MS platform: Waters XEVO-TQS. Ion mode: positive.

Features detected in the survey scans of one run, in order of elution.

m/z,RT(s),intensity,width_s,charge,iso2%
612.313,114,1.3e7,21,-,-
516.746,115,1.4e7,58,-,-
401.843,115,1.3e7,12,-,-
760.747,116,1.4e7,21,-,-
686.691,117,1.6e7,64,-,-
457.663,119,1.6e7,32,-,-
331.555,119,1.2e7,7,-,-
760.939,120,1.4e7,24,-,-
541.902,120,1.3e7,44,-,-
611.545,121,1.4e7,29,-,-
371.180,121,1.2e7,12,-,-
349.351,122,1.3e7,24,-,-
834.098,122,1.2e7,12,-,-
761.003,123,1.3e7,16,-,-
542.670,124,1.4e7,14,-,-
687.075,124,1.3e7,5,-,-
488.453,124,1.2e7,23,-,-
393.137,126,1.3e7,14,-,-
331.555,127,1.7e7,13,-,-
401.907,129,1.4e7,31,-,-
833.970,129,1.3e7,15,-,-
571.347,129,1.1e7,13,-,-
144.939,132,1.2e7,35,-,-
535.565,135,1.3e7,13,-,-
612.249,139,1.4e7,13,-,-
348.775,139,1.3e7,42,-,-
761.003,139,1.3e7,7,-,-
178.678,139,1.2e7,11,-,-
268.626,139,1.2e7,11,-,-
178.742,140,1.4e7,12,-,-
179.062,141,1.6e7,19,-,-
179.254,141,1.2e7,10,-,-
180.599,141,1.1e7,5,-,-
178.806,142,1.6e7,14,-,-
178.870,142,1.6e7,17,-,-
180.855,142,1.5e7,24,-,-
180.727,142,1.4e7,13,-,-
179.126,142,1.4e7,15,-,-
178.998,142,1.4e7,15,-,-
180.663,143,1.3e7,8,-,-
267.730,144,1.4e7,15,-,-
181.239,145,1.3e7,17,-,-
388.720,146,1.5e7,13,-,-
535.821,146,1.2e7,8,-,-
393.137,146,1.2e7,12,-,-
488.325,147,1.1e7,10,-,-
611.737,148,1.3e7,17,-,-
611.609,150,1.2e7,8,-,-
349.031,152,1.7e7,114,-,-
687.075,152,1.4e7,34,-,-
268.626,152,1.3e7,10,-,-
371.116,152,1.2e7,13,-,-
611.673,153,1.3e7,4,-,-
348.903,155,1.5e7,88,-,-
687.203,155,1.3e7,14,-,-
414.902,155,1.2e7,11,-,-
349.415,155,1.1e7,12,-,-
349.287,156,1.6e7,189,-,-
834.162,156,1.4e7,9,-,-
393.265,156,1.3e7,25,-,-
334.820,157,1.3e7,15,-,-
370.988,157,1.2e7,20,-,-
393.201,157,1.1e7,21,-,-
778.925,157,1.1e7,9,-,-
261.136,158,1.2e7,13,-,-
778.861,158,1.2e7,9,-,-
371.052,159,1.3e7,27,-,-
686.691,160,1.4e7,32,-,-
761.323,162,1.3e7,9,-,-
145.003,163,1.3e7,37,-,-
349.351,164,1.6e7,45,-,-
778.733,165,1.4e7,17,-,-
687.139,167,1.4e7,16,-,-
393.073,167,1.3e7,31,-,-
348.711,167,1.2e7,12,-,-
414.966,168,1.4e7,14,-,-
326.626,168,1.2e7,8,-,-
779.181,168,1.1e7,10,-,-
415.094,169,1.3e7,49,-,-
144.939,169,1.2e7,10,-,-
268.626,169,1.1e7,13,-,-
261.200,169,1.1e7,4,-,-
778.605,170,1.3e7,23,-,-
414.902,170,1.2e7,9,-,-
834.162,173,1.4e7,12,-,-
415.158,173,1.3e7,38,-,-
834.290,173,1.1e7,9,-,-
348.839,174,1.4e7,44,-,-
761.259,174,1.3e7,20,-,-
371.180,174,1.2e7,33,-,-
145.067,174,1.2e7,12,-,-
371.052,174,1.1e7,8,-,-
780.909,175,1.2e7,8,-,-
388.720,176,1.3e7,17,-,-
780.781,176,1.1e7,9,-,-
487.941,178,1.3e7,12,-,-
326.049,179,1.3e7,12,-,-
415.030,179,1.3e7,38,-,-
414.838,179,1.2e7,7,-,-
325.985,179,1.2e7,8,-,-
392.881,179,1.1e7,11,-,-
610.521,179,1.0e7,5,-,-
305.692,180,1.4e7,70,-,-
262.736,181,2.0e7,17,-,-
260.944,181,1.2e7,11,-,-
181.239,182,2.2e7,24,-,-
262.800,182,1.8e7,19,-,-
144.875,182,1.3e7,11,-,-
779.053,182,1.3e7,11,-,-
181.047,183,2.7e7,24,-,-
180.919,183,2.7e7,28,-,-
180.663,183,1.9e7,26,-,-
778.861,183,1.4e7,17,-,-
778.925,183,1.3e7,20,-,-
181.111,185,2.6e7,25,-,-
180.983,185,2.5e7,27,-,-
181.175,185,2.4e7,34,-,-
262.992,185,2.0e7,23,-,-
263.056,185,1.9e7,24,-,-
262.864,185,1.8e7,20,-,-
263.184,185,1.5e7,13,-,-
415.286,185,1.5e7,36,-,-
263.248,185,1.2e7,8,-,-
393.009,185,1.2e7,7,-,-
180.535,186,1.9e7,13,-,-
262.608,186,1.5e7,16,-,-
262.544,186,1.3e7,11,-,-
348.775,186,1.2e7,15,-,-
144.939,186,1.2e7,7,-,-
370.924,186,1.2e7,8,-,-
371.116,186,1.2e7,9,-,-
140.329,187,2.7e7,27,-,-
180.855,187,2.6e7,32,-,-
139.497,187,2.4e7,34,-,-
180.791,187,2.3e7,31,-,-
180.727,187,2.1e7,31,-,-
262.928,187,2.1e7,22,-,-
180.599,187,1.8e7,20,-,-
263.120,187,1.7e7,14,-,-
262.672,187,1.7e7,22,-,-
348.967,187,1.6e7,110,-,-
181.303,187,1.5e7,14,-,-
778.669,187,1.4e7,28,-,-
834.354,192,2.3e7,14,-,-
757.291,192,2.1e7,24,-,-
834.610,192,1.9e7,5,-,-
834.482,192,1.8e7,11,-,-
834.738,192,1.7e7,5,-,-
541.966,192,1.7e7,42,-,-
834.866,192,1.5e7,9,-,-
541.902,192,1.5e7,22,-,-
402.483,192,1.4e7,13,-,-
542.606,192,1.4e7,29,-,-
760.683,193,2.8e7,16,-,-
760.939,193,2.8e7,19,-,-
760.619,193,2.8e7,24,-,-
760.555,193,2.8e7,28,-,-
761.131,193,2.6e7,22,-,-
834.162,193,2.6e7,14,-,-
761.003,193,2.6e7,24,-,-
760.747,193,2.5e7,17,-,-
761.067,193,2.5e7,16,-,-
686.947,193,2.4e7,24,-,-
834.290,193,2.3e7,14,-,-
761.195,193,2.2e7,48,-,-
834.418,193,2.1e7,16,-,-
686.819,193,2.1e7,67,-,-
761.323,193,2.0e7,23,-,-
834.674,193,1.9e7,11,-,-
687.267,193,1.7e7,15,-,-
761.707,193,1.7e7,14,-,-
834.994,193,1.7e7,5,-,-
761.771,193,1.7e7,12,-,-
834.802,193,1.7e7,5,-,-
834.930,193,1.6e7,4,-,-
761.899,193,1.6e7,14,-,-
834.546,193,1.6e7,11,-,-
761.835,193,1.6e7,14,-,-
761.643,193,1.6e7,13,-,-
326.561,193,1.5e7,40,-,-
761.963,193,1.5e7,13,-,-
267.986,193,1.5e7,15,-,-
326.626,193,1.5e7,13,-,-
761.579,193,1.4e7,12,-,-
762.091,193,1.4e7,9,-,-
835.122,193,1.4e7,5,-,-
611.161,194,2.7e7,16,-,-
686.691,194,2.5e7,19,-,-
611.865,194,2.5e7,12,-,-
686.627,194,2.5e7,16,-,-
834.226,194,2.4e7,16,-,-
686.755,194,2.2e7,16,-,-
611.353,194,2.2e7,15,-,-
687.139,194,2.2e7,25,-,-
761.259,194,2.1e7,21,-,-
687.075,194,2.0e7,17,-,-
761.387,194,1.9e7,19,-,-
687.331,194,1.8e7,14,-,-
687.395,194,1.7e7,9,-,-
683.298,194,1.6e7,13,-,-
